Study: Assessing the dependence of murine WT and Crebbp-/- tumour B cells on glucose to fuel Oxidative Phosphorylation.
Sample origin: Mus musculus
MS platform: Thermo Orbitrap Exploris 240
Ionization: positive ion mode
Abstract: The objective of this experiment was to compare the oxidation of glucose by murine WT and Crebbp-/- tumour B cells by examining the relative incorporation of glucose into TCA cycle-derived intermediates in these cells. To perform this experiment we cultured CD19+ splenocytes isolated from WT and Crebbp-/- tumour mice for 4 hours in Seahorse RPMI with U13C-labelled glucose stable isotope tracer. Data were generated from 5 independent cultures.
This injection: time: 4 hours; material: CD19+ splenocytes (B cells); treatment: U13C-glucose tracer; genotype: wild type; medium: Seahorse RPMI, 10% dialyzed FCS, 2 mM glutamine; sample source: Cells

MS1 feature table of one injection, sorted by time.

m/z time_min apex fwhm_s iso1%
736.132 7.53 5.6e4 6 -
252.049 7.53 4.9e4 11 -
236.128 7.53 3.9e4 5 -
230.096 7.55 5.2e5 9 12
343.164 7.55 2.4e5 8 -
280.092 7.55 2.0e5 6 -
441.184 7.55 1.0e5 7 -
421.599 7.55 8.8e4 7 -
350.052 7.55 5.2e4 7 -
216.095 7.55 4.6e4 17 -
484.107 7.56 7.1e5 10 15
500.071 7.56 9.2e4 8 -
188.092 7.56 9.1e4 105 -
209.073 7.56 7.5e4 8 -
491.180 7.56 6.6e4 4 -
589.650 7.56 6.3e4 7 -
820.209 7.56 6.0e4 7 -
114.066 7.56 5.8e4 12 -
191.111 7.56 5.5e4 20 -
495.098 7.56 4.5e4 4 -
133.074 7.58 2.4e5 7 -
359.092 7.58 1.6e5 13 -
506.088 7.58 1.3e5 8 -
527.143 7.58 7.8e4 6 -
524.135 7.58 6.1e4 8 -
182.084 7.58 4.8e4 7 -
102.091 7.58 4.8e4 26 -
526.432 7.58 4.8e4 45 -
86.097 7.58 4.3e4 18 -
249.123 7.58 4.3e4 7 -
169.986 7.59 3.0e5 14 -
204.995 7.59 5.1e4 24 -
420.161 7.59 4.5e4 9 -
316.285 7.59 4.5e4 22 -
436.126 7.59 4.0e4 8 -
570.180 7.61 3.9e5 13 14
695.195 7.61 7.0e4 11 -
212.081 7.61 6.8e4 4 -
185.960 7.61 5.1e4 8 -
294.134 7.61 4.7e4 28 -
252.078 7.61 4.6e4 5 -
193.095 7.63 1.7e5 16 -
381.074 7.63 1.7e5 13 -
170.058 7.63 9.8e4 10 -
367.165 7.63 8.9e4 28 -
406.203 7.63 7.9e4 18 -
96.064 7.63 7.0e4 24 -
261.160 7.63 5.4e4 79 -
209.979 7.63 5.2e4 9 -
314.179 7.63 4.5e4 46 -
129.066 7.64 1.7e5 16 -
592.162 7.64 8.4e4 11 -
212.034 7.66 8.4e4 27 -
616.288 7.66 6.3e4 21 -
235.077 7.66 5.4e4 27 -
239.149 7.66 5.1e4 51 -
394.046 7.66 4.7e4 11 -
342.202 7.66 4.2e4 16 -
464.636 7.67 5.8e4 8 -
130.050 7.69 3.9e5 3 -
339.621 7.69 2.3e5 22 -
291.069 7.69 1.0e5 16 -
252.049 7.69 7.5e4 10 -
174.112 7.69 5.1e4 36 -
234.069 7.69 4.8e4 13 -
321.115 7.69 4.6e4 8 -
686.201 7.69 4.3e4 34 -
283.227 7.69 4.1e4 13 -
405.200 7.70 3.7e5 18 -
110.071 7.70 9.6e4 33 -
256.059 7.70 8.9e4 12 -
275.091 7.70 6.9e4 14 -
290.035 7.70 6.7e4 12 -
149.023 7.70 5.2e4 47 -
151.087 7.70 4.6e4 43 -
198.128 7.70 4.5e4 12 -
217.129 7.72 5.9e5 8 8
110.027 7.72 2.3e5 8 -
106.086 7.72 1.8e5 16 -
212.138 7.72 7.5e4 17 -
128.954 7.72 5.8e4 18 -
175.108 7.72 5.5e4 61 -
199.133 7.72 5.1e4 87 -
507.672 7.72 5.0e4 19 -
299.258 7.72 4.2e4 23 -
447.161 7.73 1.6e5 28 -
147.071 7.73 9.6e4 10 -
406.189 7.73 7.5e4 12 -
209.154 7.73 4.9e4 55 -
168.113 7.73 4.3e4 11 -
855.840 7.75 1.2e5 5 -
166.975 7.75 6.3e4 17 -
143.082 7.75 5.9e4 33 -
388.254 7.75 4.3e4 15 -
147.079 7.77 5.6e5 10 -
147.072 7.77 2.2e5 7 -
147.082 7.77 1.5e5 9 -
445.667 7.77 7.1e4 15 -
627.116 7.77 5.1e4 19 -
212.077 7.77 4.9e4 20 -
189.123 7.78 1.7e5 10 -
396.111 7.78 6.4e4 10 -
427.154 7.78 5.9e4 25 -
855.941 7.80 1.7e5 9 -
225.054 7.80 1.6e5 11 -
591.234 7.80 7.8e4 10 -
855.541 7.80 6.3e4 7 -
423.647 7.80 5.9e4 8 -
104.107 7.80 5.7e4 16 -
225.016 7.80 5.1e4 7 -
372.319 7.80 4.0e4 46 -
191.040 7.81 4.9e5 9 -
380.146 7.81 3.3e5 8 20
402.128 7.81 2.9e5 9 -
151.048 7.81 1.4e5 11 -
434.039 7.81 8.1e4 27 -
210.072 7.81 7.2e4 9 -
447.692 7.81 7.1e4 9 -
226.993 7.81 6.4e4 75 -
527.143 7.81 5.2e4 7 -
213.022 7.81 4.5e4 7 -
613.216 7.81 4.4e4 11 -
399.120 7.81 3.9e4 5 -
186.124 7.83 5.6e5 157 -
101.071 7.83 5.1e5 10 -
152.093 7.83 3.3e5 8 -
656.253 7.83 3.0e5 17 24
192.138 7.83 2.8e5 85 -
213.123 7.83 2.6e5 259 -
223.144 7.83 2.4e5 53 -
88.076 7.83 2.4e5 705 -
461.139 7.83 2.0e5 25 -
855.740 7.83 1.5e5 5 -
152.047 7.83 1.4e5 87 -
128.082 7.83 1.4e5 145 -
111.055 7.83 1.3e5 89 -
337.110 7.83 1.0e5 6 -
855.641 7.83 1.0e5 15 88
370.234 7.83 1.0e5 111 -
206.102 7.83 8.7e4 32 -
135.067 7.83 8.3e4 7 -
323.175 7.83 8.1e4 7 -
340.154 7.83 7.2e4 7 -
331.093 7.83 7.1e4 7 -
236.081 7.83 6.8e4 92 -
550.709 7.83 6.5e4 7 -
316.055 7.83 6.3e4 7 -
240.171 7.83 5.7e4 63 -
154.044 7.83 5.5e4 48 -
240.123 7.83 4.8e4 20 -
222.149 7.83 4.7e4 12 -
447.170 7.83 4.7e4 26 -
225.185 7.83 4.5e4 23 -
262.144 7.83 4.5e4 48 -
256.166 7.83 4.4e4 22 -
227.102 7.83 4.0e4 7 -
265.166 7.83 4.0e4 22 -
185.032 7.84 3.0e5 7 -
315.128 7.84 2.0e5 8 -
293.146 7.84 1.6e5 7 -
152.032 7.84 1.6e5 10 -
226.050 7.84 1.1e5 9 -
425.363 7.84 7.6e4 17 -
131.047 7.84 6.4e4 7 -
315.115 7.84 5.7e4 4 -
505.161 7.84 5.2e4 7 -
492.238 7.84 4.2e4 19 -
304.103 7.86 5.7e4 6 -
856.442 7.86 5.4e4 11 -
463.146 7.86 4.6e4 6 -
79.029 7.86 4.0e4 8 -
340.123 7.88 8.1e4 12 -
147.086 7.88 5.7e4 9 -
212.113 7.88 5.7e4 28 -
317.077 7.88 5.4e4 6 -
397.184 7.88 4.4e4 23 -
169.086 7.88 4.1e4 22 -
146.092 7.89 1.1e5 8 -
301.112 7.89 6.2e4 7 -
147.101 7.89 6.0e4 7 -
323.094 7.89 5.6e4 7 -
528.165 7.89 4.7e4 5 -
353.087 7.91 2.6e5 13 29
85.076 7.91 5.8e4 40 -
197.154 7.91 4.5e4 28 -
177.025 7.92 3.6e5 8 -
344.149 7.92 2.7e5 8 17
388.113 7.92 1.9e5 7 -
564.175 7.92 1.8e5 20 -
426.048 7.92 8.3e4 8 -
366.131 7.92 6.3e4 7 -
382.096 7.92 5.3e4 7 -
182.084 7.92 5.1e4 12 -
261.145 7.92 5.1e4 8 -
211.000 7.92 4.9e4 7 -
185.092 7.92 4.8e4 30 -
303.061 7.92 4.6e4 5 -
366.118 7.92 4.3e4 7 -
559.158 7.94 5.9e5 22 21
155.043 7.94 5.6e5 7 -
87.055 7.94 2.7e5 8 -
370.052 7.94 1.5e5 11 -
637.136 7.94 1.2e5 19 -
116.034 7.94 6.6e4 8 -
581.140 7.94 6.4e4 7 -
171.017 7.94 4.9e4 5 -
114.055 7.94 4.6e4 10 -
642.152 7.94 4.3e4 7 -
76.076 7.94 4.2e4 10 -
335.158 7.94 4.1e4 7 -
856.041 7.95 1.1e5 5 -
100.077 7.95 7.0e4 7 -
576.193 7.95 6.5e4 7 -
90.055 7.97 7.9e5 4 -
86.060 7.97 6.7e5 6 -
856.242 7.98 7.2e4 9 -
104.068 8.00 6.7e4 10 -
275.091 8.00 5.0e4 14 -
668.130 8.00 4.6e4 9 -
664.117 8.01 4.6e5 13 -
669.133 8.01 2.9e5 12 23
184.073 8.01 2.8e5 7 -
666.123 8.01 9.2e4 13 -
301.143 8.03 1.2e5 7 -
674.150 8.03 7.7e4 8 -
290.035 8.03 6.3e4 10 -
686.099 8.03 5.3e4 11 -
332.562 8.03 5.0e4 11 -
229.143 8.03 4.1e4 15 -
309.089 8.05 9.8e4 12 -
342.203 8.05 6.4e4 8 -
311.091 8.05 4.9e4 10 -
172.110 8.05 4.3e4 6 -
691.115 8.05 4.0e4 11 -
313.108 8.06 6.7e5 11 7
541.161 8.06 6.0e5 12 -
147.092 8.06 3.0e5 167 -
306.075 8.06 1.8e5 11 -
486.281 8.06 1.4e5 17 42
665.120 8.06 1.2e5 13 -
346.038 8.06 9.8e4 7 -
212.072 8.06 5.2e4 30 -
226.159 8.06 4.8e4 60 -
546.178 8.06 4.3e4 9 -
77.023 8.06 3.9e4 7 -
352.055 8.08 3.5e5 11 -
637.157 8.08 1.7e5 7 30
615.175 8.08 1.6e5 7 27
855.941 8.08 1.3e5 5 -
311.101 8.08 1.1e5 10 -
563.143 8.08 1.0e5 12 -
179.048 8.08 8.1e4 9 -
177.033 8.08 8.0e4 8 -
374.037 8.08 7.3e4 13 -
105.068 8.08 5.6e4 9 -
386.069 8.08 5.6e4 8 -
659.139 8.08 5.4e4 6 -
290.087 8.08 5.0e4 11 -
312.104 8.08 4.3e4 7 -
76.021 8.08 4.3e4 7 -
326.160 8.08 4.2e4 20 -
144.982 8.09 1.4e5 80 -
524.196 8.09 1.2e5 8 -
308.103 8.09 7.4e4 7 -
197.117 8.09 4.9e4 50 -
346.047 8.11 1.7e5 11 -
327.008 8.11 1.1e5 20 -
345.084 8.11 7.6e4 14 -
330.079 8.11 7.5e4 10 -
752.250 8.11 6.1e4 7 -
323.102 8.11 4.4e4 10 -
297.148 8.11 4.1e4 8 -
335.090 8.12 1.5e5 16 -
151.070 8.12 1.0e5 5 -
542.165 8.12 9.8e4 13 -
543.157 8.12 5.7e4 9 -
211.057 8.12 4.9e4 6 -
136.087 8.12 4.2e4 25 -
102.055 8.14 8.3e5 5 8
192.024 8.14 5.5e5 5 -
493.091 8.14 1.2e5 7 -
212.052 8.14 1.1e5 48 -
401.195 8.14 5.5e4 27 -
151.131 8.14 5.3e4 82 -
149.060 8.14 4.6e4 10 -
223.116 8.14 4.3e4 74 -
281.150 8.14 4.3e4 18 -
131.118 8.14 4.2e4 11 -
126.055 8.14 3.9e4 19 -
123.055 8.15 1.1e5 46 -
398.610 8.15 6.0e4 5 -
185.128 8.15 5.5e4 21 -
338.342 8.15 5.2e4 26 -
161.107 8.17 7.6e5 5 -
212.102 8.17 6.3e5 16 7
333.061 8.17 2.7e5 10 15
148.055 8.17 2.2e5 6 -
425.179 8.17 1.5e5 21 -
212.138 8.17 1.1e5 29 -
212.082 8.17 8.6e4 24 -
422.184 8.17 6.6e4 31 -
304.595 8.17 6.1e4 9 -
370.186 8.17 5.9e4 78 -
185.117 8.17 4.7e4 47 -
271.227 8.17 4.2e4 20 -
437.126 8.17 4.2e4 10 -
212.089 8.19 5.6e5 21 -
544.149 8.19 1.2e5 7 -
339.065 8.19 8.6e4 10 -
131.034 8.19 8.2e4 9 -
252.049 8.19 7.5e4 12 -
366.211 8.19 6.8e4 31 -
109.060 8.19 6.6e4 8 -
424.139 8.19 5.9e4 7 -
370.004 8.19 5.6e4 6 -
198.112 8.19 5.4e4 46 -
404.116 8.19 4.7e4 6 -
170.129 8.19 4.2e4 23 -
106.050 8.20 5.4e5 9 -
76.039 8.20 3.5e5 8 -
317.083 8.20 1.9e5 9 -
226.038 8.20 1.9e5 11 -
339.078 8.20 1.8e5 9 38
149.058 8.20 1.5e5 9 -
212.053 8.20 1.3e5 12 -
107.053 8.20 1.3e5 7 -
361.060 8.20 1.2e5 11 -
216.066 8.20 7.1e4 59 -
394.189 8.20 6.2e4 26 -
207.998 8.20 6.1e4 12 -
528.171 8.20 5.9e4 9 -
405.172 8.20 5.6e4 20 -
331.002 8.20 4.3e4 41 -
208.170 8.20 4.1e4 84 -
425.188 8.20 4.0e4 19 -
308.197 8.20 3.9e4 29 -
151.071 8.22 2.5e5 6 -
480.114 8.22 2.2e5 8 22
530.271 8.22 1.5e5 9 -
317.096 8.22 1.4e5 7 -
295.114 8.22 1.3e5 7 -
427.151 8.22 1.1e5 7 -
502.096 8.22 9.6e4 8 -
215.158 8.22 6.5e4 29 -
566.131 8.22 5.4e4 8 -
235.077 8.22 5.0e4 13 -
283.165 8.22 4.3e4 248 -
168.113 8.22 4.3e4 16 -
294.134 8.22 4.3e4 53 -
212.089 8.23 7.2e5 18 -
161.107 8.23 7.2e5 19 -
216.063 8.23 2.8e5 8 -
170.042 8.23 2.5e5 8 -
381.130 8.23 1.6e5 11 -
227.034 8.23 1.5e5 16 -
148.065 8.23 1.2e5 8 -
149.067 8.23 8.3e4 10 -
397.095 8.23 7.4e4 16 -
148.067 8.23 5.5e4 9 -
102.091 8.23 5.1e4 193 -
381.118 8.23 4.9e4 12 -
173.117 8.23 4.3e4 14 -
192.024 8.25 6.5e5 8 9
403.112 8.25 2.0e5 13 -
148.057 8.25 2.0e5 4 -
238.045 8.25 1.7e5 7 -
416.028 8.25 1.1e5 12 -
212.108 8.25 1.0e5 21 -
196.080 8.25 1.0e5 12 -
290.072 8.25 7.0e4 11 -
238.107 8.25 6.8e4 34 -
449.133 8.25 6.3e4 7 -
211.169 8.25 5.7e4 134 -
216.159 8.25 4.6e4 39 -
203.114 8.25 4.3e4 6 -
212.089 8.26 5.6e5 23 -
355.043 8.26 1.0e5 10 -
587.249 8.26 7.6e4 42 -
236.128 8.26 5.0e4 8 -
227.103 8.26 4.1e4 7 -
270.148 8.26 3.9e4 8 -
405.191 8.28 6.1e4 22 -
309.129 8.28 5.1e4 6 -
492.238 8.28 5.1e4 34 -
331.111 8.28 4.7e4 6 -
329.149 8.29 5.9e5 7 -
212.102 8.29 5.4e5 19 -
249.016 8.29 6.1e4 17 -
89.071 8.29 6.0e4 102 -
331.155 8.29 5.2e4 5 -
114.055 8.29 4.4e4 52 -
353.109 8.31 6.7e4 9 -
397.184 8.31 5.9e4 7 -
214.006 8.31 5.7e4 18 -
258.153 8.31 5.4e4 127 -
151.087 8.31 4.7e4 78 -
230.175 8.31 4.4e4 31 -
461.139 8.32 1.5e5 9 -
291.069 8.32 6.4e4 9 -
856.042 8.32 5.4e4 10 -
